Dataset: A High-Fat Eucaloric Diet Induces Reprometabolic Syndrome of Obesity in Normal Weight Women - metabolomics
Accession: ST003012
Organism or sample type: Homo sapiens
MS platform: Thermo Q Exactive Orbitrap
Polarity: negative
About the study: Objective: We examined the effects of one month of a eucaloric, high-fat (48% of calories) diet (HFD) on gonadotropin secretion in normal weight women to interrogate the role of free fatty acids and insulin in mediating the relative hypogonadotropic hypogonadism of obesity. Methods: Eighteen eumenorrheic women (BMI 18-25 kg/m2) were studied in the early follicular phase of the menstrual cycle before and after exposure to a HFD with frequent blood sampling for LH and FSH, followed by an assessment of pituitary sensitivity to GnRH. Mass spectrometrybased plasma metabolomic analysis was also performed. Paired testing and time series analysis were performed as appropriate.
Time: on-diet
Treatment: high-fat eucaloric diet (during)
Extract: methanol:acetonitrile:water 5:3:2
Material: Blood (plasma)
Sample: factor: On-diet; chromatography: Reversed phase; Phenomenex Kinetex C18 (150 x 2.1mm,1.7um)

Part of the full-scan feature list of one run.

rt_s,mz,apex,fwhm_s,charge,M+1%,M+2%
34,87.971,1.1e6,3,-,-,-
34,197.807,1.0e6,3,-,-,-
34,197.973,9.5e5,2,-,-,-
34,72.942,9.3e5,3,-,-,-
34,162.838,8.1e5,2,-,-,-
34,160.841,8.0e5,2,-,-,-
34,195.810,7.6e5,3,-,-,-
34,116.034,7.2e5,3,-,-,-
34,89.968,6.7e5,3,-,-,-
34,248.979,5.3e5,3,-,-,-
34,80.915,5.3e5,3,-,-,-
34,199.805,5.1e5,3,-,-,-
34,78.917,4.9e5,3,-,-,-
34,144.969,4.6e5,3,-,-,-
34,129.018,3.9e5,5,-,-,-
34,183.015,3.6e6,2,1,8,-
34,87.007,2.9e6,3,1,4,-
34,289.996,8.4e5,3,1,5,-
34,162.842,6.0e5,3,-,-,-
34,288.998,5.5e5,5,-,-,-
34,164.839,5.0e5,3,-,-,-
34,154.927,4.0e5,3,-,-,-
34,154.868,4.0e5,2,-,-,-
34,130.888,4.0e5,2,-,-,-
34,103.039,1.1e7,2,1,4,-
34,153.868,3.0e6,3,-,-,-
34,155.865,1.9e6,3,-,-,-
34,172.842,6.5e5,2,-,-,-
34,128.891,4.0e5,2,-,-,-
35,167.020,5.3e7,1,1,5,1
35,335.050,1.7e6,1,-,-,-
35,92.927,1.3e6,3,-,-,-
35,202.997,1.0e6,1,-,-,-
35,94.924,9.1e5,3,-,-,-
35,168.018,8.2e5,1,-,-,-
35,174.839,6.4e5,2,-,-,-
35,437.931,4.5e5,2,1,10,58
35,166.012,4.2e5,2,-,-,-
35,98.023,1.0e6,3,1,5,-
35,72.992,7.5e5,3,-,-,-
35,243.968,7.4e5,1,-,-,-
35,401.954,4.3e5,2,1,13,23
35,85.003,4.3e5,9,-,-,-
35,224.980,4.2e5,1,-,-,-
35,163.839,3.8e5,2,-,-,-
35,165.837,3.7e5,2,-,-,-
35,296.038,3.7e5,2,-,-,-
35,136.050,3.6e5,6,-,-,-
35,89.023,3.5e7,2,1,3,1
35,134.893,1.0e7,1,-,-,-
35,197.031,8.1e6,1,1,7,-
35,83.024,3.6e6,3,1,3,-
35,136.891,3.2e6,1,-,-,-
35,175.072,1.4e6,2,1,5,-
35,135.894,1.1e6,1,1,6,37
35,101.023,1.1e6,3,-,-,-
35,171.946,1.0e6,2,-,-,-
35,75.007,9.1e5,3,-,-,-
35,113.034,7.2e5,7,-,-,-
35,109.039,7.1e5,4,1,6,-
35,141.016,6.7e5,2,-,-,-
35,157.061,6.2e5,3,-,-,-
35,132.899,5.0e5,1,-,-,-
35,106.040,4.5e5,4,-,-,-
35,135.970,4.4e5,2,-,-,-
36,115.039,6.1e6,1,1,6,-
36,117.054,5.7e6,1,1,6,-
36,171.077,7.7e5,1,-,-,-
36,181.050,3.8e5,1,-,-,-
37,239.017,8.8e5,2,1,7,9
37,172.957,4.4e5,3,-,-,-
38,145.061,4.1e7,2,1,5,1
38,124.006,7.2e6,2,1,2,4
38,131.045,2.1e6,2,1,5,-
38,74.023,2.0e6,2,1,3,-
38,104.034,1.9e6,2,1,3,-
38,127.050,1.8e6,2,1,6,6
38,128.034,7.3e5,2,1,8,-
38,432.059,5.9e5,2,1,13,-
38,313.113,5.2e5,2,-,-,-
38,304.071,4.6e5,2,1,8,-
38,167.043,4.2e5,3,-,-,-
38,203.020,3.8e5,2,-,-,-
38,179.055,3.4e7,2,1,7,1
38,129.054,1.7e7,2,1,6,1
38,215.032,1.1e7,2,1,7,32
38,325.126,9.0e6,2,1,12,2
38,161.045,4.7e6,2,1,8,1
38,239.077,4.4e6,2,1,8,1
38,101.023,4.1e6,2,1,4,-
38,71.012,3.5e6,1,1,4,-
38,118.050,3.3e6,1,1,5,-
38,143.034,3.0e6,2,1,6,-
38,88.039,2.9e6,2,1,4,-
38,174.088,1.6e6,2,1,7,-
38,87.007,1.4e6,2,1,3,-
38,298.115,1.3e6,2,1,11,-
38,131.034,1.2e6,2,1,5,-
38,177.040,1.1e6,2,1,5,17
38,149.044,9.7e5,2,1,5,-
38,284.099,9.4e5,2,1,10,5
38,268.104,8.8e5,2,1,11,-
38,277.033,8.2e5,2,1,9,-
38,131.081,6.3e5,2,-,-,-
38,254.088,5.8e5,2,-,-,-
38,309.119,5.7e5,1,-,-,-
38,85.028,4.9e5,2,-,-,-
38,311.110,4.4e5,2,1,9,-
38,278.982,3.9e5,2,-,-,-
39,225.061,6.6e6,2,1,8,5
39,119.034,5.3e6,2,1,4,-
39,113.023,4.6e6,2,1,6,-
39,359.120,3.7e6,2,1,14,3
39,178.050,1.1e6,1,-,-,-
39,354.152,4.4e5,2,1,14,-
39,102.055,4.1e5,2,-,-,-
39,83.024,2.2e6,6,-,-,-
39,310.126,7.4e5,1,-,-,-
39,130.061,6.2e5,1,-,-,-
39,188.986,5.7e5,1,-,-,-
40,114.055,3.6e6,2,1,6,-
40,163.060,1.2e6,2,1,7,4
40,223.082,1.0e6,2,1,9,-
40,209.066,5.9e5,2,-,-,-
40,116.070,2.2e7,1,1,6,-
40,180.066,4.4e6,1,1,10,-
40,172.991,3.1e6,1,1,7,-
40,187.006,2.1e6,1,-,-,-
40,212.002,1.6e6,1,-,-,-
40,243.062,1.4e6,1,1,10,-
40,263.104,8.7e5,1,-,-,-
40,296.135,8.1e5,1,-,-,-
40,128.070,6.1e5,1,-,-,-
40,360.131,4.1e5,1,-,-,-
40,135.030,3.6e5,1,-,-,-
41,112.050,4.5e6,1,1,4,-
41,94.979,3.2e6,3,-,-,-
41,148.043,9.2e5,1,-,-,-
41,130.086,6.1e6,4,1,6,1
41,285.990,2.8e6,9,-,-,-
41,115.075,4.5e5,4,-,-,-
42,154.061,1.8e6,7,1,7,-
42,286.998,1.5e6,9,1,9,-
42,71.012,8.6e5,2,-,-,-
42,141.016,6.4e5,5,1,4,-
43,94.979,4.1e6,4,-,-,-
43,83.024,1.6e6,4,-,-,-
43,108.995,4.1e5,5,-,-,-
47,94.979,4.5e6,6,-,-,-
47,83.024,1.7e6,2,-,-,-
47,194.905,1.3e6,17,-,-,-
47,155.001,1.3e6,21,-,-,-
50,83.024,1.5e6,3,-,-,-
51,172.957,1.7e6,12,-,-,-
52,94.979,3.7e6,6,-,-,-
55,83.024,1.9e6,11,-,-,-
55,140.985,6.5e5,20,-,-,-
58,94.979,3.2e6,5,-,-,-
59,172.957,1.7e6,7,-,-,-
63,83.024,2.4e6,6,-,-,-
68,94.979,4.0e6,20,-,-,-
68,83.024,2.7e6,23,-,-,-
68,164.071,1.1e6,13,1,10,-
68,140.985,7.8e5,26,1,1,-
73,187.006,9.4e5,16,1,8,4
77,116.927,5.8e6,47,-,-,-
77,172.957,1.9e6,25,-,-,-
77,117.927,6.4e5,47,-,-,-
85,134.972,5.7e5,15,-,-,-
86,162.967,1.3e6,3,1,1,3
86,84.989,7.9e5,4,-,-,-
86,190.954,5.1e5,3,-,-,-
86,176.983,4.1e5,5,-,-,-
87,218.950,7.8e5,3,1,4,-
87,152.977,5.4e5,3,1,4,-
87,286.938,4.2e5,3,1,4,-
87,112.984,4.8e6,3,-,-,-
89,248.961,5.5e5,5,-,-,-
89,330.964,4.7e5,6,1,7,5
90,180.972,4.8e5,7,-,-,-
90,112.984,6.1e6,7,-,-,-
94,141.016,4.7e7,7,1,4,1
94,127.000,2.4e7,9,1,3,1
94,223.020,4.9e6,7,1,6,1
94,291.008,4.7e6,6,1,7,2
94,305.023,4.4e6,6,1,9,2
94,373.011,3.2e6,6,1,9,2
94,209.004,3.1e6,8,1,5,1
94,83.024,2.6e6,9,-,-,-
94,276.992,2.5e6,9,1,6,2
94,387.027,2.3e6,5,1,11,2
94,358.995,2.1e6,6,1,9,2
94,455.014,1.5e6,5,1,11,3
94,440.998,1.2e6,6,1,11,-
94,194.988,1.1e6,11,1,4,-
94,469.029,1.1e6,4,1,12,4
94,262.976,9.2e5,12,-,-,-
94,344.980,9.1e5,9,-,-,-
94,537.017,8.4e5,5,1,16,4
94,99.005,8.0e5,9,1,3,-
94,523.001,7.6e5,6,1,14,-
94,181.009,6.1e5,9,1,4,-
94,426.983,5.7e5,8,1,10,-
94,508.985,4.9e5,6,-,-,-
94,551.033,4.8e5,5,1,16,-
94,100.998,4.8e5,2,-,-,-
94,605.005,4.3e5,5,1,17,-
94,619.020,4.5e5,4,1,18,-
96,552.991,4.8e5,5,1,16,8
96,485.004,4.5e5,5,1,13,10
96,388.985,1.1e6,5,1,10,6
96,320.997,9.6e5,5,-,-,-
96,403.000,7.7e5,5,1,12,8
96,470.988,7.0e5,5,1,12,7
96,456.972,5.4e5,5,-,-,-
96,538.975,4.5e5,5,1,15,10
98,306.982,1.0e6,6,1,7,7
98,374.969,7.1e5,5,1,8,7
98,238.994,4.0e5,5,1,6,10
98,292.966,5.8e5,6,1,7,9
98,112.984,5.8e6,5,-,-,-
99,112.984,6.4e6,3,1,2,-
99,156.990,3.4e6,4,1,5,7
100,142.974,2.7e6,4,1,3,7
101,128.958,3.0e6,2,1,2,7
101,94.979,9.5e5,2,-,-,-
101,83.024,2.4e6,3,-,-,-
101,178.941,4.5e5,4,-,-,-
102,239.092,7.1e5,2,1,12,-
104,115.050,5.6e5,43,-,-,-
104,224.062,1.8e6,2,2,21,-
104,113.034,5.5e5,26,-,-,-
104,68.013,7.9e5,9,1,4,-
104,221.082,4.7e5,1,-,-,-
104,95.024,3.8e5,9,-,-,-
105,203.082,5.2e6,2,1,12,-
105,94.979,2.9e6,4,-,-,-
105,97.039,9.8e5,81,-,-,-
105,173.117,5.0e5,2,-,-,-
105,193.099,5.2e5,2,-,-,-
105,245.049,4.6e5,2,-,-,-
105,122.035,4.6e5,6,-,-,-
105,179.057,1.3e6,2,-,-,-
105,254.623,5.6e5,2,2,28,-
106,172.957,1.5e6,9,-,-,-
106,162.967,1.3e6,10,-,-,-
106,129.091,6.5e5,6,1,7,-
106,173.104,6.0e5,7,1,7,-
106,280.622,5.4e5,2,-,-,-
106,84.989,6.5e5,11,-,-,-
106,134.972,5.9e5,7,-,-,-
107,140.985,9.7e5,23,-,-,-
107,255.631,9.2e5,2,2,28,-
107,187.133,6.6e5,2,1,11,-
107,185.118,4.8e5,3,1,14,12
107,367.159,5.2e6,1,1,22,4
107,242.176,1.6e6,2,1,15,-
107,369.174,2.0e6,2,1,21,4
107,165.091,3.8e5,3,1,10,-
108,397.206,6.3e5,2,1,22,-
108,449.150,7.0e5,2,1,20,-
109,448.307,7.5e5,2,1,27,-
109,201.149,4.5e5,3,1,12,-
109,171.138,4.3e5,3,1,11,-
109,155.001,1.5e6,26,-,-,-
110,175.079,5.4e5,5,1,10,-
110,194.905,1.0e6,6,-,-,-
110,103.014,1.0e6,20,-,-,-
111,299.045,9.7e6,5,-,-,-
111,106.040,6.0e6,7,-,-,-
111,242.176,1.8e6,4,1,14,-
111,109.039,1.4e6,10,-,-,-
111,363.061,1.2e6,4,1,20,12
111,261.060,8.5e5,6,-,-,-
111,86.023,6.6e5,35,-,-,-
111,377.077,5.1e5,4,1,24,-
111,107.035,4.6e5,7,-,-,-
111,345.050,8.9e5,7,-,-,-
112,301.041,9.5e5,5,1,11,5
112,121.028,2.0e6,5,1,9,-
112,377.022,1.6e6,4,1,21,15
112,300.044,1.4e6,5,-,-,-
112,146.024,1.0e6,4,1,10,-
112,367.032,8.4e5,4,-,-,-
112,339.003,7.3e5,4,1,25,10
112,115.075,5.3e5,25,-,-,-
112,359.011,4.8e5,3,1,18,-
112,265.148,4.5e6,2,1,13,4
112,321.081,7.0e5,5,1,14,9
112,503.109,6.6e5,3,1,40,19
112,277.185,6.6e5,2,1,18,-
113,239.077,1.1e8,4,1,3,7
113,285.083,7.0e7,4,1,9,7
113,299.099,5.3e7,4,1,10,6
113,240.077,8.4e6,4,1,20,5
113,443.142,6.3e6,3,1,30,14
113,275.055,3.9e6,4,1,5,38
113,221.067,2.8e6,4,1,7,7
113,297.153,2.0e6,2,1,19,5
113,307.065,1.9e6,5,1,8,7
113,127.000,3.2e6,20,1,4,-
113,143.107,2.5e6,4,1,9,-
113,267.073,1.1e6,4,1,7,8
113,76.969,7.8e5,5,-,-,-
113,359.066,7.1e5,8,1,20,-
113,171.067,4.2e5,1,-,-,-
113,116.927,2.1e7,15,-,-,-
114,302.074,8.2e5,5,-,-,-
114,568.363,4.4e5,16,-,-,-
114,309.174,7.8e5,2,1,19,-
114,225.062,4.8e5,2,-,-,-
114,279.164,4.2e5,2,-,-,-
114,311.169,4.9e6,2,1,19,5
114,165.040,1.2e6,2,-,-,-
114,134.893,9.4e5,8,-,-,-
114,291.200,4.0e5,2,1,18,-
115,239.068,1.0e6,4,-,-,-
115,435.203,3.8e5,2,1,28,-
115,267.124,8.3e5,2,1,17,-
115,353.201,4.4e5,2,-,-,-
115,540.331,4.6e6,7,1,28,5
115,94.979,2.3e6,7,-,-,-
115,100.932,4.2e5,10,-,-,-
116,554.347,4.2e6,7,-,-,-
116,144.044,3.6e6,4,1,9,-
116,293.180,8.7e5,2,1,15,-
116,556.326,4.2e5,6,-,-,-
116,325.185,4.4e6,2,1,19,5
117,834.530,2.6e6,9,1,51,15
117,555.350,1.2e6,7,-,-,-
117,222.121,5.4e5,8,-,-,-
117,297.120,4.0e5,6,-,-,-
117,582.378,3.7e5,17,-,-,-
117,221.121,2.1e7,7,1,8,4
117,207.105,6.2e6,7,1,8,4
117,161.099,4.3e6,6,-,-,-
117,339.200,2.3e6,2,1,19,4
117,283.104,8.0e5,5,1,8,-
117,237.098,7.7e5,5,1,6,-
117,476.279,7.4e5,3,1,22,-
118,158.060,2.3e6,3,1,10,-
120,564.331,1.5e6,6,1,29,-
120,578.347,1.3e6,6,1,35,-
121,141.016,4.5e6,22,1,4,-
122,478.294,3.7e5,6,1,28,-
123,443.142,1.5e6,12,1,31,15
123,143.107,2.4e6,6,1,9,-
124,239.060,9.4e6,2,1,2,10
124,223.028,1.7e6,2,1,3,10
124,240.058,1.2e6,2,1,10,5
125,465.305,4.2e5,3,1,32,-
126,160.956,7.0e5,2,1,7,61
126,357.123,5.5e5,8,1,18,13
126,850.561,1.4e6,25,1,53,16
126,405.268,7.5e5,9,1,27,-
126,429.180,2.7e6,8,1,26,-
126,443.196,1.1e6,8,1,29,-
127,106.040,1.0e7,2,-,-,-
127,222.077,5.9e5,2,1,14,-
127,419.284,5.4e5,8,-,-,-
127,193.123,3.8e5,3,-,-,-
128,431.185,2.2e6,2,1,20,4
128,445.200,1.8e6,2,1,22,4
128,227.165,1.0e6,2,1,15,-
128,365.164,5.7e6,10,1,21,9
128,383.175,1.6e6,9,1,21,9
129,169.123,1.1e6,3,1,11,-
129,119.034,4.5e5,29,-,-,-
129,194.082,5.9e5,2,-,-,-
130,157.122,1.0e7,2,1,10,-
130,489.147,6.6e5,10,1,36,15
130,473.218,5.5e5,4,1,31,-
130,459.203,4.3e5,4,1,27,-
130,411.170,2.2e6,14,1,26,-
130,503.163,6.2e5,9,1,34,15
130,446.171,4.7e5,14,-,-,-
131,106.040,1.3e7,3,-,-,-
131,864.577,1.7e6,24,1,55,-
132,313.079,3.2e6,2,-,-,-
132,314.078,6.1e5,2,-,-,-
132,315.075,4.6e5,2,-,-,-
132,195.138,6.2e5,2,1,11,-
133,311.223,5.0e5,3,1,20,-
133,183.138,7.5e5,2,1,13,-
133,106.040,1.8e7,2,-,-,-
134,389.275,4.5e5,23,-,-,-
134,367.214,4.3e5,15,-,-,-
134,171.138,8.1e6,2,1,11,-
134,391.289,4.2e5,17,1,26,-
135,83.024,5.6e6,14,-,-,-
136,351.203,8.7e6,17,1,19,2
136,365.219,6.3e6,16,1,21,-
136,305.198,3.2e6,16,1,13,-
136,425.186,1.3e6,17,-,-,-
136,269.212,5.9e5,3,1,13,-
137,403.289,5.7e5,17,-,-,-
137,353.199,5.1e5,16,-,-,-
138,233.155,4.9e5,2,-,-,-
139,165.040,3.4e6,2,1,4,6
139,197.154,7.0e5,3,-,-,-
